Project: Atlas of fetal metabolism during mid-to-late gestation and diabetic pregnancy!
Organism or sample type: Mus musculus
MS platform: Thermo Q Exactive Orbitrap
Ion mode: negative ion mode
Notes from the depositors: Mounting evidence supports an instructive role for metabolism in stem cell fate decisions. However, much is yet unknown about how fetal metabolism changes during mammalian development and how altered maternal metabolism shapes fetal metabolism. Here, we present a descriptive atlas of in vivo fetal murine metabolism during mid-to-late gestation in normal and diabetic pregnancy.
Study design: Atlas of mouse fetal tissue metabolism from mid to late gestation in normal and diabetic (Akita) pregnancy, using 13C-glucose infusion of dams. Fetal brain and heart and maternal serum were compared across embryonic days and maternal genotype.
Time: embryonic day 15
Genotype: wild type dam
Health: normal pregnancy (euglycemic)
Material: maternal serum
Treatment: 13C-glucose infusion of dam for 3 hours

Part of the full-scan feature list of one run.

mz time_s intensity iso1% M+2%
362.7937 1025 1.0e5 - -
154.9345 1025 9.1e4 - -
498.7717 1025 9.0e4 - -
340.8118 1025 8.4e4 - -
718.6029 1025 8.2e4 - -
154.9073 1025 7.9e4 - -
538.7257 1025 7.4e4 - -
484.7319 1025 7.1e4 - -
197.9198 1025 6.3e4 - -
158.9101 1025 6.1e4 - -
97.9634 1025 5.5e4 - -
116.9907 1028 4.7e5 - -
294.8243 1028 4.4e5 - -
474.7274 1028 2.2e5 - -
240.8562 1028 2.2e5 - -
106.9922 1028 2.1e5 - -
536.7270 1028 2.1e5 - -
220.9747 1028 2.0e5 - -
97.9822 1028 1.9e5 - -
161.0014 1028 1.7e5 - -
198.9795 1028 1.3e5 - -
125.0027 1028 1.3e5 - -
198.8734 1028 1.2e5 - -
236.9578 1028 1.1e5 - -
596.6651 1028 1.1e5 - -
154.9658 1028 1.1e5 - -
154.8925 1028 1.1e5 - -
183.0292 1028 9.4e4 - -
159.0049 1028 9.2e4 - -
243.9039 1028 8.7e4 - -
202.9001 1028 8.5e4 - -
512.6825 1028 8.2e4 - -
179.9091 1028 8.0e4 - -
636.6835 1028 7.7e4 - -
574.6830 1028 6.4e4 - -
154.9087 1028 5.8e4 - -
634.6201 1028 4.6e4 - -
116.9445 1031 4.5e5 - -
116.9618 1031 2.2e5 - -
116.9751 1031 1.3e5 - -
430.7375 1031 1.2e5 - -
203.9112 1031 5.4e4 - -
314.8495 1031 3.3e4 - -
116.9719 1034 4.6e5 - -
116.9924 1034 3.0e5 - -
116.9252 1034 2.6e5 - -
198.9354 1034 1.3e5 - -
72.9850 1034 9.3e4 - -
198.9114 1034 8.8e4 - -
72.9520 1034 7.7e4 - -
198.8312 1034 6.8e4 - -
259.8779 1034 6.2e4 - -
116.9496 1034 5.8e4 - -
142.9748 1034 5.1e4 - -
95.9945 1034 3.0e4 - -
116.9723 1038 3.6e5 - -
116.9624 1038 2.3e5 - -
172.9156 1038 1.0e5 - -
182.9899 1038 9.3e4 - -
156.9379 1038 7.2e4 - -
124.9641 1038 6.9e4 - -
116.9668 1038 6.6e4 - -
202.9165 1038 5.5e4 - -
254.8617 1038 3.7e4 - -
198.9166 1038 2.4e4 - -
72.9755 1041 9.9e4 - -
194.9478 1041 7.6e4 - -
72.9703 1041 5.5e4 - -
184.9863 1041 2.9e4 - -
276.8938 1041 2.3e4 - -
818.5577 1041 2.0e4 - -
232.9039 1044 8.2e4 - -
674.6385 1044 4.6e4 - -
266.0095 1044 4.0e4 - -
612.6383 1044 3.5e4 - -
576.6807 1044 3.2e4 - -
578.6839 1044 2.1e4 - -
734.5766 1044 1.8e4 - -
676.6365 1048 3.8e4 - -
72.9708 1048 3.6e4 - -
575.6823 1048 2.2e4 - -
628.6634 1048 2.1e4 - -
627.6640 1048 1.8e4 - -
712.5948 1048 1.7e4 - -
183.0267 1055 7.4e4 - -
182.9544 1055 7.2e4 - -
184.9509 1055 2.4e4 - -
95.0024 1055 1.5e4 - -
566.7157 1055 1.3e4 - -
161.9431 1062 1.4e4 - -
686.6538 1062 1.3e4 - -
182.8987 1066 7.4e4 - -
185.0279 1066 2.4e4 - -
548.7440 1066 1.9e4 - -
95.0036 1066 1.7e4 - -
94.9545 1066 1.6e4 - -
570.7253 1066 1.6e4 - -
380.8209 1066 1.5e4 - -
450.7857 1066 1.2e4 - -
360.8357 1066 1.1e4 - -
94.9821 1066 1.1e4 - -
376.7985 1069 2.0e4 - -
105.9343 1069 1.5e4 - -
324.8547 1069 1.5e4 - -
504.7544 1069 1.4e4 - -
488.7805 1069 1.4e4 - -
266.8917 1069 1.2e4 - -
554.7500 1069 1.1e4 - -
366.8425 1073 6.0e4 - -
278.8762 1073 3.1e4 - -
360.8246 1073 2.7e4 - -
320.8328 1073 2.1e4 - -
426.7939 1073 1.9e4 - -
364.8469 1073 1.7e4 - -
256.8627 1073 1.4e4 - -
466.7870 1073 1.3e4 - -
482.7608 1073 1.1e4 - -
212.9566 1073 1.1e4 - -
480.7816 1073 1.1e4 - -
244.9047 1077 1.9e5 - -
216.9298 1077 4.9e4 - -
210.9248 1077 4.0e4 - -
350.8688 1077 3.9e4 - -
222.9096 1077 2.2e4 - -
308.8809 1077 1.3e4 - -
368.8404 1077 1.2e4 - -
348.8722 1077 1.2e4 - -
458.8007 1077 1.1e4 - -
182.9379 1080 6.6e4 - -
432.8143 1080 3.4e4 - -
344.8506 1080 3.3e4 - -
282.9020 1080 2.9e4 - -
250.9177 1080 1.9e4 - -
174.9166 1080 1.9e4 - -
410.8206 1080 1.8e4 - -
310.8764 1084 9.4e4 - -
182.9548 1084 6.9e4 - -
288.8940 1084 3.7e4 - -
304.8593 1084 2.1e4 - -
416.8407 1084 1.9e4 - -
322.8699 1084 1.5e4 - -
327.9838 1084 1.4e4 - -
325.1829 1084 1.3e4 - -
238.8878 1087 5.5e4 - -
294.9023 1087 3.7e4 - -
240.8889 1087 1.7e4 - -
316.8910 1087 1.3e4 - -
358.8456 1087 1.3e4 - -
450.8133 1087 1.2e4 - -
464.8075 1087 1.1e4 - -
270.8921 1091 3.7e4 - -
182.9453 1091 2.3e4 - -
178.9018 1091 1.4e4 - -
476.8158 1091 1.3e4 - -
292.8738 1091 1.3e4 - -
442.8276 1091 1.2e4 - -
280.8813 1091 1.1e4 - -
116.9270 1095 3.0e5 - -
206.9484 1095 6.7e4 - -
162.9588 1095 3.7e4 - -
117.9271 1095 3.0e4 - -
195.9045 1095 2.9e4 - -
328.8769 1095 2.4e4 - -
392.8331 1095 1.6e4 - -
171.9587 1095 1.3e4 - -
272.9211 1098 1.0e4 - -
188.9379 1102 1.8e5 - -
184.9663 1102 1.1e5 - -
228.9308 1102 1.1e5 - -
334.8943 1102 1.7e4 - -
118.0074 1102 1.2e4 - -
310.8846 1102 1.1e4 - -
300.9155 1105 1.4e4 - -
194.9045 1109 1.7e5 - -
183.0279 1109 7.4e4 - -
330.8584 1109 1.9e4 - -
103.9973 1109 1.7e4 - -
370.8514 1113 2.2e4 - -
320.8896 1113 1.5e4 - -
312.9128 1113 1.2e4 - -
184.9527 1116 1.7e4 - -
352.8401 1116 1.2e4 - -
184.9885 1120 2.3e4 - -
342.8713 1123 1.3e4 - -
200.9560 1127 5.8e4 - -
182.9301 1131 6.9e4 - -
224.9144 1131 1.8e4 - -
78.9575 1131 1.6e4 - -
272.8822 1131 1.6e4 - -
336.8665 1134 3.1e4 - -
436.8237 1134 1.2e4 - -
184.8950 1134 1.0e4 - -
266.9283 1138 2.2e4 - -
306.8960 1138 1.9e4 - -
182.9900 1141 7.7e4 - -
182.9371 1145 7.4e4 - -
94.9686 1152 1.5e4 - -
182.9558 1156 6.9e4 - -
158.9424 1156 2.6e4 - -
184.9335 1156 2.3e4 - -
